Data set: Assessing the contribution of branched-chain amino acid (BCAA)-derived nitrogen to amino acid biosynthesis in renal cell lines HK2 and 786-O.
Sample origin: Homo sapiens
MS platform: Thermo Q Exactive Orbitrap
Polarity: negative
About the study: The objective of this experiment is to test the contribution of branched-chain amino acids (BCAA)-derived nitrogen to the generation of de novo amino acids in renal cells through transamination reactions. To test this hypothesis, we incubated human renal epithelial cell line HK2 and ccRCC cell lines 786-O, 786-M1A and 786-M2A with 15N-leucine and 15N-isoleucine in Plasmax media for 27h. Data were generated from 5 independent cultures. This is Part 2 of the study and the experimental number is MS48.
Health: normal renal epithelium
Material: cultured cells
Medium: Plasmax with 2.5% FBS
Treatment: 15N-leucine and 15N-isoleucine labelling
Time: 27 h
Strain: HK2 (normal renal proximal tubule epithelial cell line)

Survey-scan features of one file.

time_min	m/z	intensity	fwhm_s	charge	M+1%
16.79	83.036	5.6e4	155	-	-
16.82	308.882	6.8e4	40	-	-
16.86	76.970	2.0e5	18	-	-
16.92	156.943	9.0e5	9	-	-
16.92	78.959	1.6e5	6	-	-
16.97	157.123	9.5e5	15	-	-
16.97	117.928	2.5e5	36	-	-
16.99	134.961	2.2e5	214	-	-
17.03	125.899	2.2e5	23	-	-
17.05	219.166	6.2e4	15	-	-
17.05	160.949	6.0e4	65	-	-
17.11	157.123	9.3e5	10	-	-
17.11	98.024	2.6e5	10	-	-
17.16	129.092	5.6e5	14	-	-
17.16	122.967	4.2e5	22	-	-
17.16	80.012	3.7e5	60	-	-
17.18	166.957	4.2e5	19	-	-
17.18	102.056	2.3e5	50	-	-
17.18	101.024	2.1e5	172	-	-
17.18	194.868	1.4e5	146	-	-
17.20	94.993	8.7e5	21	-	-
17.20	125.900	2.1e5	15	-	-
17.20	171.847	1.5e5	136	-	-
17.20	78.959	1.5e5	23	-	-
17.22	116.959	1.6e5	83	-	-
17.24	169.849	4.7e5	146	-	-
17.24	167.851	3.7e5	138	-	-
17.24	76.970	2.0e5	13	-	-
17.26	123.902	5.8e5	64	-	-
17.26	101.981	2.4e5	28	-	-
17.26	120.972	1.8e5	103	-	-
17.26	118.009	8.6e4	99	-	-
17.28	157.123	9.3e5	72	-	-
17.28	98.024	2.8e5	17	-	-
17.28	96.009	2.0e5	56	-	-
17.28	140.965	1.5e5	13	-	-
17.28	662.769	8.7e4	5	-	-
17.28	200.932	8.3e4	14	-	-
17.31	115.040	2.4e5	78	-	-
17.31	180.957	1.7e5	7	-	-
